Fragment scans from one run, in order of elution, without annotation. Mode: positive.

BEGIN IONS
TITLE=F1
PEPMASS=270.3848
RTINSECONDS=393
107.0817 596
135.0020 838
141.1580 773
142.9533 806
157.0302 629
158.9635 725
160.1297 822
203.1806 661
227.1397 999
230.8826 742
237.0947 758
243.2341 613
255.2236 677
268.1234 596
END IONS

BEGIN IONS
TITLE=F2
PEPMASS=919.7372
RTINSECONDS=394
148.1214 655
163.9926 566
227.0288 544
312.7681 755
407.2506 899
423.2524 977
427.2808 810
467.3145 999
552.3072 566
831.4324 599
901.4954 844
903.5056 777
916.5382 633
917.6150 722
END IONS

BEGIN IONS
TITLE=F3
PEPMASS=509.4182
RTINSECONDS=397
109.0964 223
134.0047 223
146.1323 232
147.1129 214
190.1313 205
268.0543 210
283.1189 272
339.1667 321
461.2314 223
461.7435 241
487.2268 223
492.2776 219
507.2654 375
507.3237 999
END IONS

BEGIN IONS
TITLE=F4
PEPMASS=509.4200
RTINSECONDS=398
207.0901 473
218.0730 455
270.0518 428
281.0302 490
336.8071 500
341.1888 535
453.2782 490
462.7273 508
471.2454 508
489.2624 508
490.2422 500
506.2408 660
507.2612 464
507.3224 999
END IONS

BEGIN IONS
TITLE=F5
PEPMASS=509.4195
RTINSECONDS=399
159.0838 292
161.0272 315
192.0266 374
202.0757 304
217.0577 292
273.2368 286
300.1448 292
327.1964 292
436.0014 321
462.2444 315
481.2363 467
492.7654 292
507.3260 999
507.8094 356
END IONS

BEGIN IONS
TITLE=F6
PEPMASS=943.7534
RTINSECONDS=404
166.1298 36
169.0488 69
189.1590 47
207.2395 38
255.2099 39
273.2224 100
274.2290 72
294.9453 38
423.2488 89
441.2633 999
442.2664 317
443.2722 76
503.2404 108
905.5267 65
END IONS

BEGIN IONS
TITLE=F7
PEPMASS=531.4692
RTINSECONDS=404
167.0878 84
219.0101 99
237.0151 90
370.8852 80
393.1716 77
459.2466 79
478.2614 77
493.2395 999
493.3168 87
494.2424 270
500.7338 84
501.2668 81
511.2328 89
529.3126 161
END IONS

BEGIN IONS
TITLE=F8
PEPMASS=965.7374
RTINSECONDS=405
221.0161 173
257.2238 131
463.2434 999
464.2481 201
465.2571 293
467.2812 136
469.2933 210
493.2383 386
494.2449 287
525.2316 460
526.2299 386
886.5088 247
887.5016 151
963.4911 182
END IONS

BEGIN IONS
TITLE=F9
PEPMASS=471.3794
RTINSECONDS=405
135.1141 248
145.0975 197
177.0604 148
177.1295 193
199.0423 999
200.0475 155
213.0315 148
225.0540 151
273.2210 820
274.2237 224
320.1414 126
453.2099 135
453.2501 179
469.2968 308
END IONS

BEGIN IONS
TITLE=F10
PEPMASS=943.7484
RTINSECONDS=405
169.0491 73
205.1569 47
256.2171 37
259.0623 35
273.2204 146
274.2278 42
423.2539 126
441.2647 999
442.2672 271
443.2712 70
493.2352 34
503.2484 40
504.2544 38
903.4868 38
END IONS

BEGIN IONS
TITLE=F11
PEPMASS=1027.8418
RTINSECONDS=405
183.0679 41
453.2585 42
457.2791 40
479.2667 51
507.2680 111
525.2830 999
526.2853 330
527.2899 62
527.3378 85
528.3322 50
543.2929 57
555.3331 59
602.3762 42
637.1536 56
END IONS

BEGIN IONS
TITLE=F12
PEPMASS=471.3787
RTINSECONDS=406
173.1323 132
177.0547 92
199.0426 999
200.0444 145
201.0377 132
203.0651 97
225.0586 130
245.1880 93
255.2101 109
256.2129 172
273.2212 524
274.2239 236
293.1178 93
468.3130 95
END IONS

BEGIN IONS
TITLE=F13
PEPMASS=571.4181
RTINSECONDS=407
216.1239 321
219.0065 514
251.0069 400
447.2837 364
453.9743 328
493.2384 999
494.2451 721
494.3116 435
525.2625 342
527.2888 485
528.2923 485
554.8539 350
555.8011 385
569.3202 407
END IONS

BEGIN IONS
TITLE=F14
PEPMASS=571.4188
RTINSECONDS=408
114.0619 50
220.0763 70
305.2744 61
477.3502 65
479.2260 55
482.8618 51
493.3700 158
517.3742 52
525.3680 55
530.4149 73
543.3767 56
545.3872 55
569.4619 131
571.4234 999
END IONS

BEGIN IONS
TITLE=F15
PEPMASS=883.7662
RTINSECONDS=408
237.1344 145
257.2921 226
273.2922 76
317.1465 128
355.3245 138
425.4038 77
439.3628 148
573.4454 85
574.4428 98
591.4536 143
592.4508 90
610.4703 98
865.7582 169
883.7729 999
END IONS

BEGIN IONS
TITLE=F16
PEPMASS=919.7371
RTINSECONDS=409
273.2986 370
369.2850 370
407.3625 999
447.3674 901
448.3790 985
449.3740 573
463.3613 384
497.3787 601
543.4556 433
605.4245 363
833.7625 391
834.7451 545
917.7087 447
919.7433 818
END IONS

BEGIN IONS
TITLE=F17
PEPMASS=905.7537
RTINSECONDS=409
227.0162 54
257.2916 49
288.9952 45
309.3070 44
310.1967 42
335.1693 46
402.3468 51
425.3803 67
573.3950 45
749.5674 42
863.7748 58
865.9720 46
884.7850 54
905.7618 999
END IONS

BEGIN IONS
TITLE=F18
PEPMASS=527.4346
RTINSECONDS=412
115.0834 536
189.0988 554
207.0230 999
219.1474 472
256.2164 490
337.1733 545
348.1159 554
408.2472 572
465.2882 609
482.1859 581
483.3048 745
508.2332 509
525.2757 581
525.3091 526
END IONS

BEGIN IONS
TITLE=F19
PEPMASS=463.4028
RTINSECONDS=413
139.0547 777
149.0236 761
187.0956 793
207.0304 761
216.0945 920
253.1044 777
293.1402 745
322.1414 714
365.1593 809
379.2123 841
386.2072 999
403.9084 730
440.2541 809
461.2820 745
END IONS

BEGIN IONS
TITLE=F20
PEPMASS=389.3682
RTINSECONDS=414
148.8924 999
149.0199 633
152.9428 816
236.9044 783
252.0229 716
253.0727 799
260.1455 633
282.8918 599
284.2052 832
287.1615 732
386.9897 766
387.2873 716
END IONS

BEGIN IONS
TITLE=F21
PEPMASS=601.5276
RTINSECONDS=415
279.0858 208
329.2438 204
349.1741 222
383.1004 264
420.0173 227
481.2975 227
509.3319 236
510.2260 213
512.1785 222
527.3343 999
528.3379 620
555.3190 324
598.9089 213
599.3586 574
END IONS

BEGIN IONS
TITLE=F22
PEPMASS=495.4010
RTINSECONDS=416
133.0827 534
149.1230 522
201.1574 522
203.1405 511
221.0406 909
256.2064 522
264.1336 557
310.1409 568
362.9379 557
430.9430 488
432.2368 557
452.2786 681
475.6967 568
493.2926 999
END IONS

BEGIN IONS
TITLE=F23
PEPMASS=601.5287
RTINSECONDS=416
174.0305 109
175.9388 128
178.0646 122
234.0431 115
252.0886 111
279.0815 165
301.0240 111
309.1985 187
349.2554 124
479.2046 141
504.1532 111
527.3323 999
528.3337 345
555.3357 456
END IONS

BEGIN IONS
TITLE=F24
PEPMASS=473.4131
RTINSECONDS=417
109.0978 200
201.1555 243
273.2186 999
274.2222 383
363.2372 200
381.2416 596
382.2431 260
391.2233 307
395.2594 195
409.2364 969
410.2383 390
437.2665 301
455.2771 836
456.2855 217
END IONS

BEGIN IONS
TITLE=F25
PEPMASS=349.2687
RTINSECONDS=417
157.0945 99
165.0922 97
175.1505 135
219.0907 93
221.1454 88
284.0301 101
286.2039 121
287.2214 110
289.9966 108
293.2281 95
309.2024 999
309.2510 90
310.2033 315
347.2585 101
END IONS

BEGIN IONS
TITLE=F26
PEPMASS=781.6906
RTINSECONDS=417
221.0406 30
309.2029 978
310.2063 181
495.2696 999
496.2739 275
497.2796 69
END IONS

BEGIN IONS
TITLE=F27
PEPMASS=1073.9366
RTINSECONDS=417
256.8051 46
287.0798 43
495.2697 111
499.3262 59
501.2801 37
527.3292 217
528.3300 79
555.3244 181
601.3695 999
602.3705 488
603.3765 91
654.3677 40
691.3876 42
817.0228 41
END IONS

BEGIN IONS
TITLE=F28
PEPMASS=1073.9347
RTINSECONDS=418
134.9992 64
269.1988 83
488.1844 87
495.2678 98
527.3321 313
528.3358 74
529.2175 65
555.3290 105
599.3521 124
600.3546 79
601.3691 999
602.3712 438
602.4450 73
603.3833 130
END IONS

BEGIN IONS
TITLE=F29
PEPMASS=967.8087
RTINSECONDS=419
463.2808 32
495.2720 999
496.2754 314
497.2775 31
END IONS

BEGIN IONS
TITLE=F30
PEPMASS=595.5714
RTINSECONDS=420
309.2029 999
310.2048 197
455.2713 33
END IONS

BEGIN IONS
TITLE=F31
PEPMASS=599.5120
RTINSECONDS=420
235.0898 156
309.2024 999
310.2040 603
311.2106 278
417.2283 145
475.8526 116
513.3129 343
525.3101 296
526.3234 134
527.3309 171
547.4672 136
553.3032 158
575.2424 149
581.3488 145
END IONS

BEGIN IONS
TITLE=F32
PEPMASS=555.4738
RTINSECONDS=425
213.1603 602
256.9684 627
268.1786 602
273.2267 692
281.2275 615
371.2874 627
410.1829 653
452.6861 615
467.9992 602
493.3429 602
513.6976 615
534.8088 653
553.2736 910
553.3134 999
END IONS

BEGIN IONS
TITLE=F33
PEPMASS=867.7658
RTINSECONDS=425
153.0538 257
187.1445 108
191.1435 162
257.2284 362
274.2232 157
275.2389 101
276.2280 119
349.1819 150
409.2718 197
427.2824 999
428.2873 402
863.5112 202
864.5180 209
865.5236 134
END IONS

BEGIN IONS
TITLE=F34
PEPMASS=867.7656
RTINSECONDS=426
153.0527 173
161.1325 126
257.2248 218
273.2218 103
409.2676 205
425.2693 152
427.2838 999
428.2856 464
429.2886 101
441.2609 94
443.2884 149
863.5117 173
864.5152 350
865.5135 381
END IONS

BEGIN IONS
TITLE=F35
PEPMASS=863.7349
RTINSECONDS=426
153.0525 724
189.1561 153
191.1482 166
257.2218 304
258.2363 225
273.2196 284
409.2713 294
427.2828 999
428.2878 383
441.2594 151
443.2747 267
571.2580 185
587.2650 148
589.2776 190
END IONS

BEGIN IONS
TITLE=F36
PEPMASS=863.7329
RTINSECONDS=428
153.0512 239
160.1169 192
202.0700 171
257.2272 236
263.0901 207
275.2325 195
301.0314 299
319.0486 192
409.2711 228
415.2881 210
427.2851 999
428.2872 236
650.3336 198
860.5444 216
END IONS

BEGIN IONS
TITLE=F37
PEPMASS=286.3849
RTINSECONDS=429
111.1130 176
131.0999 179
144.1053 203
144.9824 183
172.1093 179
177.9002 176
199.1670 378
201.1855 242
209.1167 183
220.9332 176
256.9010 199
267.0942 215
284.2921 258
284.3301 999
END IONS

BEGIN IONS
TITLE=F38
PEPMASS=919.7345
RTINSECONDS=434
158.9682 629
179.1124 488
189.1668 425
270.9780 417
271.2007 472
273.2231 574
403.2521 401
427.2727 472
692.7493 417
787.4757 393
790.0967 433
873.4932 425
917.4841 999
917.5315 661
END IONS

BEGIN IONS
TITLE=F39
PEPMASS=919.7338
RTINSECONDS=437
189.1616 422
255.1344 431
288.9107 439
327.1498 577
677.9722 698
679.4185 422
697.3931 413
829.5282 413
829.7975 448
848.5214 439
882.5171 568
899.4919 474
903.4841 525
917.4888 999
END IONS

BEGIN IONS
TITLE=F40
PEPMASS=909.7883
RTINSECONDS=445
256.2190 262
257.2255 999
258.2307 247
273.2234 355
275.2390 311
315.0477 546
317.0636 311
426.2631 314
465.2649 277
543.2780 288
559.2507 397
571.2568 535
633.2963 247
906.5368 314
END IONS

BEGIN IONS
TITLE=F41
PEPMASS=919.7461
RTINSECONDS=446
176.0314 811
273.2277 858
351.3078 796
407.2137 811
477.3471 967
487.2842 796
494.2336 858
609.2668 967
847.9442 811
857.5141 811
898.5243 827
903.4850 967
916.5184 999
917.4681 843
END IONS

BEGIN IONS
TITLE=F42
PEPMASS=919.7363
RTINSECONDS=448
203.1831 757
218.9379 757
219.1382 711
310.1199 681
473.2703 681
481.3035 742
491.2803 711
493.2600 742
557.3052 726
558.2893 984
831.5211 999
857.5143 772
916.5493 696
917.4850 757
END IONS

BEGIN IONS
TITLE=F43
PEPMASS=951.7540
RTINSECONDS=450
429.2765 110
447.2510 300
448.2529 163
449.2611 107
449.3344 113
525.2276 999
526.2349 429
527.2442 165
528.2269 102
907.5251 103
908.5270 100
932.5253 93
948.5456 127
949.4970 120
END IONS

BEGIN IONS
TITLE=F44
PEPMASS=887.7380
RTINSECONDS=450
173.0210 109
226.9521 93
273.2180 87
289.1368 82
425.2610 91
443.2744 112
447.2479 230
448.2506 134
449.2550 132
461.2296 999
462.2309 587
463.2410 86
884.5201 101
885.5533 180
END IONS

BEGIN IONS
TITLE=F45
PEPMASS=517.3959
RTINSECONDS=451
167.0327 427
195.0282 583
205.1630 268
243.0305 999
273.2239 226
391.2263 603
409.2411 354
419.2229 363
437.2306 622
451.2474 287
457.2432 315
469.2560 703
470.2557 304
471.2748 271
END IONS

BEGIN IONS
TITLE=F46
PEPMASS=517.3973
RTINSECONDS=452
113.0206 275
195.0265 701
243.0332 881
245.0319 337
257.2259 272
391.2290 395
392.2369 287
419.2166 395
423.2532 287
437.2322 633
438.2339 272
451.2458 455
469.2575 999
470.2598 597
END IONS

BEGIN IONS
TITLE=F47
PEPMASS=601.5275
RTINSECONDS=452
135.0409 263
207.0700 258
259.1318 263
460.3120 274
509.2823 362
527.3293 999
528.3322 373
529.3229 296
539.2446 253
553.3132 280
555.3206 324
556.3486 291
584.2107 269
599.3527 763
END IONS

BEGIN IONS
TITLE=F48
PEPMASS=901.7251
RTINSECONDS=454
189.1613 535
220.9504 416
229.1981 424
273.2166 504
395.2687 447
424.8183 424
425.2882 759
496.2664 576
574.2885 480
865.5414 447
879.5107 999
883.5135 695
898.5247 584
899.5250 664
END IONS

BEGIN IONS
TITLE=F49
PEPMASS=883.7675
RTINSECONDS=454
219.0636 337
237.0784 346
273.2189 324
317.0725 380
425.2682 588
439.2373 506
441.2589 683
461.2306 528
591.2891 999
592.2993 484
865.5268 441
879.5101 766
880.5044 618
881.5104 597
END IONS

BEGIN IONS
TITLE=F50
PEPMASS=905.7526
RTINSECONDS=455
163.1143 438
271.9747 367
423.2573 477
425.2859 490
441.2852 380
451.2515 406
465.2993 483
469.2915 999
631.2854 638
700.8592 470
892.4506 380
902.5030 748
903.4911 651
903.5781 380
END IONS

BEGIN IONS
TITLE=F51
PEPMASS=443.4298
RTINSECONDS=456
127.1088 176
133.1034 213
151.0764 380
177.0910 217
189.0892 515
189.1590 201
191.1042 585
203.1044 186
205.1242 182
217.1210 327
285.1865 327
425.3032 999
426.3073 511
441.2635 277
END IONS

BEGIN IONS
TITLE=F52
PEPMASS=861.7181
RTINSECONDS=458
163.1068 270
214.1681 266
228.9604 261
257.2285 458
323.2134 261
425.2701 426
467.2444 321
570.2604 321
573.2315 394
575.2786 321
587.2578 999
588.2722 293
589.2772 431
859.5337 468
END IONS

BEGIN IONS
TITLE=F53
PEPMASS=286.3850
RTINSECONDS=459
155.1060 729
188.0794 854
209.8917 729
217.1340 854
220.9353 729
278.0498 833
284.3249 999
284.3334 708
END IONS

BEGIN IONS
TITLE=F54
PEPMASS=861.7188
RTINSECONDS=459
273.2206 999
274.2235 332
301.0310 401
302.0383 424
319.0477 373
355.0793 341
421.2409 497
570.2540 309
573.2482 511
575.2591 332
587.2625 760
588.2639 456
847.4869 695
859.5505 520
END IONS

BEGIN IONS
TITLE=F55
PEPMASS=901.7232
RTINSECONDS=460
226.9464 518
256.2169 365
273.2224 486
274.2251 455
439.2831 904
441.2937 312
465.2939 360
629.2806 386
630.2675 349
873.4818 344
881.5273 349
887.5198 323
898.5075 999
899.5281 724
END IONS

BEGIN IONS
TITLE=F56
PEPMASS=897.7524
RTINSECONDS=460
177.1280 411
273.2213 477
274.2227 355
371.3715 300
403.1605 511
439.2837 999
605.2756 800
606.2698 405
625.2990 355
697.4449 355
719.4799 316
881.5283 333
882.1793 322
882.5135 372
END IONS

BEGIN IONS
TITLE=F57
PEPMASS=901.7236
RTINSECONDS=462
222.1913 285
226.9520 403
233.1309 285
273.2192 492
439.2811 999
453.7910 300
473.2561 280
481.2719 285
629.2443 295
629.2726 330
884.5157 305
885.4556 340
898.5026 374
899.5179 408
END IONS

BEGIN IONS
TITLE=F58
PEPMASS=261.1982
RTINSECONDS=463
119.0834 760
135.0826 802
143.1077 999
216.9725 732
219.0909 493
259.0743 521
259.2825 619
END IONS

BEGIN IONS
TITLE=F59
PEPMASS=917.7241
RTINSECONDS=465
299.0493 252
345.0958 326
428.2849 376
642.2394 256
789.9889 326
853.4619 359
871.4763 561
872.4807 318
875.5270 289
877.5013 252
897.4406 417
898.4593 396
898.5153 318
915.4629 999
END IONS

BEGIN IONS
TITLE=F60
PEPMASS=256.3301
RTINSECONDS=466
111.0819 947
145.1190 613
153.1222 613
195.9061 649
202.1320 999
205.1903 649
213.9212 999
229.0535 736
239.1514 683
254.1655 788
END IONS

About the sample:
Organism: Cyanobacteria
Instrument: maXis
Preparation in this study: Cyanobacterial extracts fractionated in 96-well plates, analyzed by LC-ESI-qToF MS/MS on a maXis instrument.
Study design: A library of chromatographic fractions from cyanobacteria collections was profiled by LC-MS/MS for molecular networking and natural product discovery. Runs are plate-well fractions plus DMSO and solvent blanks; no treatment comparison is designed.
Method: LC-ESI-qToF MS/MS, maXis
Project: Cyanobacteria
